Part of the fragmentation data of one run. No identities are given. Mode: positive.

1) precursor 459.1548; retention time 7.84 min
strong (>30%): 103.055 121.065 131.049 149.061
medium (5-30%): 93.069 122.068 150.065
weak (<5%): 77.037 79.055 109.028 127.039 132.051 211.169

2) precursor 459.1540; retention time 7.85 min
strong (>30%): 103.055 121.065 131.048 149.059
medium (5-30%): 93.070 104.059 122.070 150.064
weak (<5%): 77.042 79.055 91.056 132.054 145.050 279.105

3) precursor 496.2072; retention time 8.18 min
strong (>30%): 151.076
medium (5-30%): 105.074 123.082 123.114 131.048 133.067 134.070 149.059 152.079 163.040 169.088 169.120
weak (<5%): 81.068 119.046 149.094 279.311 330.228

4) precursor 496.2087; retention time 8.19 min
strong (>30%): 151.077
medium (5-30%): 105.068 123.080 131.048 133.065 149.066 152.078 169.118
weak (<5%): 67.080 81.071 95.088 107.079 134.064 163.039 165.061 165.092 169.085 169.156

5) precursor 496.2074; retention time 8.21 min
strong (>30%): 151.076
medium (5-30%): 105.070 123.081 123.113 131.049 133.068 134.066 149.059 152.080 169.085
weak (<5%): 79.058 95.092 163.046 164.040 325.091

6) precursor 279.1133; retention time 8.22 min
strong (>30%): 97.028 147.081 149.061 169.101 197.096
medium (5-30%): 91.052 117.068 118.074 119.087 121.065 143.088 146.072 150.061 159.118 165.088 187.116 215.105 243.100

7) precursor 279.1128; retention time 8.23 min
strong (>30%): 97.029 147.080 149.060 169.100 197.096 215.105
medium (5-30%): 93.072 117.070 119.085 121.065 146.073 148.084 159.116 165.093 170.103 179.085 187.109 243.100

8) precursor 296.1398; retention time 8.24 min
strong (>30%): 97.029 147.081 149.061 165.091 215.106 243.101
medium (5-30%): 118.080 119.088 146.071 148.083 150.064 169.104 170.109 171.122 187.112 197.098 225.084 244.105

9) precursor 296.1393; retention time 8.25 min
strong (>30%): 97.027 147.080 149.059 169.100 197.099 215.107 243.100
medium (5-30%): 69.032 117.071 119.088 121.064 141.070 146.071 148.081 165.091 187.115 198.099 244.105

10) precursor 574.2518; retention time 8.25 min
strong (>30%): 261.110 279.122
medium (5-30%): 243.103 262.115 280.125 296.152
weak (<5%): 147.076 149.062 244.107 281.126

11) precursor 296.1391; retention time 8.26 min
strong (>30%): 97.028 147.080 149.060 197.093 215.108 243.102
medium (5-30%): 117.068 119.084 121.064 146.078 148.083 159.111 165.094 169.098 173.098 187.112 216.106 244.104

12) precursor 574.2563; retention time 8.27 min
strong (>30%): 243.103 261.112 279.124
medium (5-30%): 147.079 244.108 280.122 296.149 440.039
weak (<5%): 217.124 262.115

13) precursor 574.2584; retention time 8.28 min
strong (>30%): 243.100 261.115 279.123
medium (5-30%): 244.111 262.111 280.126 296.147
weak (<5%): 147.081 297.150 386.231

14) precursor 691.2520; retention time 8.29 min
strong (>30%): 163.038
medium (5-30%): 151.077 164.041 181.050 325.092 326.082 327.101 329.160

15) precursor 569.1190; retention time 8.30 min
strong (>30%): 105.032 249.073 303.051
medium (5-30%): 81.031 97.027 121.108 123.041 127.035 250.099 267.086 304.056 305.045
weak (<5%): 106.047 145.049 183.024 207.065

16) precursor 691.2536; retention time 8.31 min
strong (>30%): 163.039 325.092
medium (5-30%): 149.102 164.050 326.089

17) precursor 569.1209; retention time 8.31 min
strong (>30%): 105.033 249.079 303.051
medium (5-30%): 97.028 99.051 106.037 109.028 123.044 127.038 145.050 250.078 267.085 304.061
weak (<5%): 69.035 163.047 167.087 249.203 305.066

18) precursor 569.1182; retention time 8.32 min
strong (>30%): 105.032 249.075 303.048
medium (5-30%): 97.027 109.026 123.046 127.041 145.046 250.079 267.082 304.048
weak (<5%): 81.032 99.028 109.050 175.043 267.149 367.113

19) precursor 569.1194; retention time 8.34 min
strong (>30%): 105.033 303.051
medium (5-30%): 97.028 105.076 106.040 145.057 249.074 250.071 259.102 267.097 304.054
weak (<5%): 109.030 123.040 127.040 379.126 443.304

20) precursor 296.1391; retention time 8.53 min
strong (>30%): 91.052 109.103 119.085 147.081 165.093 243.102
medium (5-30%): 95.085 97.029 105.071 132.050 137.099 143.086 159.115 187.106 197.096 215.111 244.111 261.114

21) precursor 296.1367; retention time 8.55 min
strong (>30%): 91.055 97.028 119.086 147.080 165.092 215.105 243.102
medium (5-30%): 93.072 109.100 137.093 143.085 145.064 169.102 187.113 197.101 225.090 244.101 261.110

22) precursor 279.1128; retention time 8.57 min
strong (>30%): 91.056 97.029 109.101 119.086 147.081 243.103
medium (5-30%): 93.069 105.069 117.069 121.064 137.094 148.083 159.116 165.093 169.100 187.114 197.093 215.106

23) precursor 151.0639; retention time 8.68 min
strong (>30%): 107.049 108.057 123.080
medium (5-30%): 67.053 77.037 79.055 80.024 80.059 81.031 91.055 93.068 95.083 103.054 105.070 109.060 121.064 122.072 124.083

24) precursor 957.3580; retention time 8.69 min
strong (>30%): 133.065 151.075
medium (5-30%): 134.069 152.080 169.085 313.127 317.141 331.137 479.192
weak (<5%): 295.119 311.112 314.131 480.191

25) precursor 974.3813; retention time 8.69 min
strong (>30%): 133.065 151.075 313.127 331.136 479.193 496.217
medium (5-30%): 134.068 152.080 169.087 311.107 314.133 317.139 318.141 480.191 497.223
weak (<5%): 299.126 329.121 332.138

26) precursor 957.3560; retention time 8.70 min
strong (>30%): 133.065 151.075
medium (5-30%): 134.070 152.079 169.087 313.128 317.140 331.139 479.191
weak (<5%): 311.109 314.129

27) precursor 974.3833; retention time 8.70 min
strong (>30%): 133.065 151.075 479.191 496.216
medium (5-30%): 134.069 152.077 169.087 311.117 313.130 314.124 317.140 329.124 331.137 332.146 480.195 497.221
weak (<5%): 299.128 318.145

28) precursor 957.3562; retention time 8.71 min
strong (>30%): 133.065 151.076
medium (5-30%): 134.069 152.078 169.085 313.128 317.138 331.139 479.186
weak (<5%): 311.115 314.132

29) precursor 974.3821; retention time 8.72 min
strong (>30%): 133.065 151.075 479.191
medium (5-30%): 134.069 152.080 169.085 311.114 313.127 314.130 317.138 331.137 332.141 480.196 496.217 497.225
weak (<5%): 123.081 299.127 318.139

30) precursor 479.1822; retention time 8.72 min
strong (>30%): 123.078 133.063 151.076
medium (5-30%): 79.052 81.069 95.083 105.068 124.097 131.049 149.062 152.075 169.088 189.086 191.054 285.205

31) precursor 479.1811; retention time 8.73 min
strong (>30%): 133.064 151.075
medium (5-30%): 81.070 95.088 99.050 105.069 123.081 131.051 149.060 152.079 169.081 173.117 211.130 313.132 314.789

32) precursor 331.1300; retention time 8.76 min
strong (>30%): 95.085 105.069 123.080 151.076
medium (5-30%): 69.032 81.070 85.029 86.031 91.055 93.069 99.049 107.083 109.025 109.064 131.049 133.067 152.078 169.084

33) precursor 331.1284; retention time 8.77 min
strong (>30%): 69.033 95.086 105.070 123.081 151.077
medium (5-30%): 79.055 81.033 81.071 85.028 91.053 93.068 97.028 107.084 109.066 124.085 127.038 152.080 169.086

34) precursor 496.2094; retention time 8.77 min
strong (>30%): 133.065 151.076
medium (5-30%): 105.069 123.081 149.059 152.076 169.090
weak (<5%): 124.086 134.069 295.108

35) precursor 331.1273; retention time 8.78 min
strong (>30%): 69.033 95.085 105.070 123.079 151.076
medium (5-30%): 79.052 81.033 81.071 85.028 91.053 93.070 95.048 96.088 103.034 109.066 121.068 152.074 169.087

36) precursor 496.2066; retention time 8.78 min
strong (>30%): 133.066 151.075
medium (5-30%): 105.071 123.082 152.079 169.087
weak (<5%): 95.087 109.068 134.067 149.062

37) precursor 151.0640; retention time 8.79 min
strong (>30%): 79.055 107.050 108.057 123.081
medium (5-30%): 67.054 77.038 80.024 81.031 81.069 91.054 93.069 95.086 103.054 105.069 109.059 121.066 122.072 124.081

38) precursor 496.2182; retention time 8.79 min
strong (>30%): 133.064 151.076
medium (5-30%): 105.070 123.082 149.061 152.077 163.038 169.084
weak (<5%): 95.085 127.040 134.064 313.132

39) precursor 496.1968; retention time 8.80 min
strong (>30%): 133.065 151.076
medium (5-30%): 105.071 123.081 152.080 169.086
weak (<5%): 106.071 131.051 134.068 149.059

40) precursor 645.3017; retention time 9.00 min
strong (>30%): 167.033 177.055 291.086
medium (5-30%): 97.029 121.033 168.034 178.056 245.087 292.088 309.092 310.100 339.140 351.216
weak (<5%): 195.060 273.075 325.097

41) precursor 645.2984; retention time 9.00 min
strong (>30%): 167.034 177.054 291.086
medium (5-30%): 97.029 168.041 178.058 245.099 273.120 292.100 309.098 310.094 339.100
weak (<5%): 149.020 273.081 311.117 325.101 351.222 472.144

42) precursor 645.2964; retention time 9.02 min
strong (>30%): 97.029 167.035 177.056 291.086 309.100
medium (5-30%): 178.059 195.076 245.081 273.075 292.092 310.097 339.106 339.150 351.217
weak (<5%): 152.041 177.141

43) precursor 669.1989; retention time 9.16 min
strong (>30%): 177.053
medium (5-30%): 131.049 178.058 321.114 339.112
weak (<5%): 132.053 145.025 165.054 313.103 322.083 340.103

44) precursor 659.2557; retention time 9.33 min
strong (>30%): 131.048 149.097 167.107 311.145 659.261
medium (5-30%): 81.070 103.051 121.099 127.035 132.049 165.051 293.156 303.049 312.155 313.110 314.169 329.173 330.162

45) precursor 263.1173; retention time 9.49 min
strong (>30%): 119.085 135.080
medium (5-30%): 79.055 91.053 95.049 105.071 107.082 121.063 131.086 136.087 143.086 147.080 148.088 156.097 171.115 181.103 227.106 245.122

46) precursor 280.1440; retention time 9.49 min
strong (>30%): 119.084 135.080 217.120 245.117
medium (5-30%): 79.056 95.049 105.070 117.071 123.044 147.079 148.088 151.077 156.091 171.114 181.104 199.111 227.109 246.124

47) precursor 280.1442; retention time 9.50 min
strong (>30%): 119.086 135.082 199.111 217.125 245.117
medium (5-30%): 79.052 95.049 105.069 111.044 121.063 131.088 136.082 147.080 171.119 181.105 200.115 227.108 246.118

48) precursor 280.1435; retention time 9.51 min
strong (>30%): 119.085 135.082 199.110 217.122 227.104 245.117
medium (5-30%): 79.053 91.055 95.049 105.070 121.064 131.085 143.085 145.103 148.090 171.118 218.124 246.118

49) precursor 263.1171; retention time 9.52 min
strong (>30%): 105.070 119.086 135.080
medium (5-30%): 67.055 79.054 91.055 93.070 95.049 97.028 107.085 121.066 131.085 143.088 148.087 171.118 199.111 217.121 245.119

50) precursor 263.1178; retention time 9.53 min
strong (>30%): 119.085 135.080
medium (5-30%): 67.054 79.053 83.049 91.054 95.049 105.069 107.086 121.065 131.084 136.084 143.088 148.089 171.119 181.100 199.112 245.118

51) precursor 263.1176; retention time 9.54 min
strong (>30%): 105.071 119.086 135.081
medium (5-30%): 79.054 91.054 95.050 97.029 111.042 117.071 121.065 131.086 143.087 171.117 181.100 199.112 217.123 227.109 245.119

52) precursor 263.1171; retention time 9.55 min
strong (>30%): 119.085 135.081
medium (5-30%): 79.055 91.054 95.050 97.028 105.069 107.086 121.065 131.085 143.085 148.088 156.092 171.116 181.104 199.110 217.123 245.118

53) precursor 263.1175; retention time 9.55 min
strong (>30%): 79.053 95.051 105.071 119.084 135.080 171.115
medium (5-30%): 81.069 91.055 97.027 107.085 121.064 131.088 143.085 148.086 181.102 199.112 217.123 245.115

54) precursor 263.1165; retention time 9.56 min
strong (>30%): 119.086 135.080
medium (5-30%): 69.032 79.053 91.054 93.069 95.048 105.070 107.083 121.065 131.086 143.085 147.081 148.088 171.118 181.099 199.112 217.122

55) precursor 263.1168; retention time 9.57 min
strong (>30%): 105.070 119.086 135.081
medium (5-30%): 69.032 79.054 91.054 95.050 107.084 121.064 131.083 143.086 147.082 171.117 181.103 199.112 217.123 227.106 245.118

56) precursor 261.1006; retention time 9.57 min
strong (>30%): 105.071 135.080
medium (5-30%): 67.052 69.035 79.053 91.054 95.048 107.085 117.070 119.087 121.065 129.067 131.087 143.085 171.118 199.112 217.122 245.116

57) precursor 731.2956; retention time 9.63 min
strong (>30%): 167.033 177.055 291.085 309.096
medium (5-30%): 97.029 168.034 177.107 178.060 245.072 273.070 292.085 309.144 310.091 327.071 351.215 425.107 557.148 559.201

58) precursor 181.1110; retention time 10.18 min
strong (>30%): 79.053 93.070 95.087 105.071 107.084 119.084 121.102 135.117 163.112
medium (5-30%): 67.054 69.071 81.069 91.054 111.047 121.062 130.078 139.076 145.106

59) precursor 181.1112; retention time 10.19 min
strong (>30%): 79.054 91.055 93.070 95.086 107.086 121.103 135.116 163.113
medium (5-30%): 67.054 69.072 77.041 81.070 94.073 97.068 105.070 119.087 121.065 145.102

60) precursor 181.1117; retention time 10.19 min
strong (>30%): 79.054 91.053 93.070 105.069 107.086 121.102 135.118
medium (5-30%): 67.052 69.067 77.038 81.069 95.083 107.047 108.092 119.084 121.065 145.101 163.113

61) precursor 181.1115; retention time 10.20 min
strong (>30%): 91.054 93.069 95.086 105.070 107.085 121.062 121.102 135.117
medium (5-30%): 65.041 69.070 77.038 79.055 81.070 94.072 108.090 119.086 145.099 163.113

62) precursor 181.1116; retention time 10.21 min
strong (>30%): 69.069 79.054 93.070 105.071 107.085 121.101 135.117
medium (5-30%): 77.038 81.071 91.054 95.087 111.044 119.082 121.069 136.124 139.077 145.102 163.112

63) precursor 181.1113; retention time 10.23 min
strong (>30%): 79.055 81.068 91.054 93.070 105.068 107.085 121.102 135.116
medium (5-30%): 67.053 69.069 77.038 95.086 108.088 119.087 121.065 139.074 145.101 163.113

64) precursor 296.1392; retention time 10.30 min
strong (>30%): 97.028 121.065 163.076 187.113 202.097 215.107 243.105 261.116
medium (5-30%): 113.023 131.082 133.099 135.082 161.093 167.070 169.102 197.096 201.092 203.106

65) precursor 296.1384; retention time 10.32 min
strong (>30%): 97.028 121.064 163.076 197.096 202.098 215.107 243.103 261.111
medium (5-30%): 93.068 105.071 121.097 147.081 159.120 169.102 187.110 201.093 203.105 262.119

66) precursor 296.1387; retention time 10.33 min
strong (>30%): 97.028 121.064 135.080 163.075 197.097 201.091 202.100 203.106 215.109 243.101 261.110
medium (5-30%): 93.068 131.085 133.101 159.116 161.097 167.072 169.101

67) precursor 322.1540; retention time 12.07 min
strong (>30%): 133.064
medium (5-30%): 81.033 105.070 129.071 130.070 131.089 134.070 135.084 146.077 147.080 148.083 149.098 171.079 199.118 217.130 227.099 245.117 245.155

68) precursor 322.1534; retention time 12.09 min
strong (>30%): 105.069 133.066 147.082
medium (5-30%): 81.033 97.027 119.086 129.068 131.085 134.069 146.069 148.087 199.114 227.107 245.121
weak (<5%): 95.043 117.069 171.078 181.098

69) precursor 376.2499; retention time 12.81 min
strong (>30%): 209.135 292.200 293.191 302.187 358.245
medium (5-30%): 210.132 275.170 294.196 303.182 323.052

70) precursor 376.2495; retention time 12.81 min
strong (>30%): 209.128 292.202 293.186 302.190
medium (5-30%): 108.038 126.058 210.129 219.106 274.185 275.179 294.172 303.193 323.745 358.255

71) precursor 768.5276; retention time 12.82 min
strong (>30%): 376.260 377.258 393.283 394.283
medium (5-30%): 376.395 378.310
weak (<5%): 529.532 574.680

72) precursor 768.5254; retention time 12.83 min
strong (>30%): 376.258 393.287
medium (5-30%): 377.267 394.290
weak (<5%): 378.260 395.284

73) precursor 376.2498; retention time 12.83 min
strong (>30%): 209.127 292.201 293.186 302.185
medium (5-30%): 208.139 210.115 218.128 275.171 294.190 303.185 358.248
weak (<5%): 218.189 259.174 274.189 276.164 292.298 358.418

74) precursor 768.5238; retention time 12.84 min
strong (>30%): 376.261 393.287
medium (5-30%): 377.261 394.285
weak (<5%): 395.277

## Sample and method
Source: Eremophila oldfieldii
MS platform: micrOTOF-Q II
Setting: eremean
Phylogenetic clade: h
Material: leaf extract
Title: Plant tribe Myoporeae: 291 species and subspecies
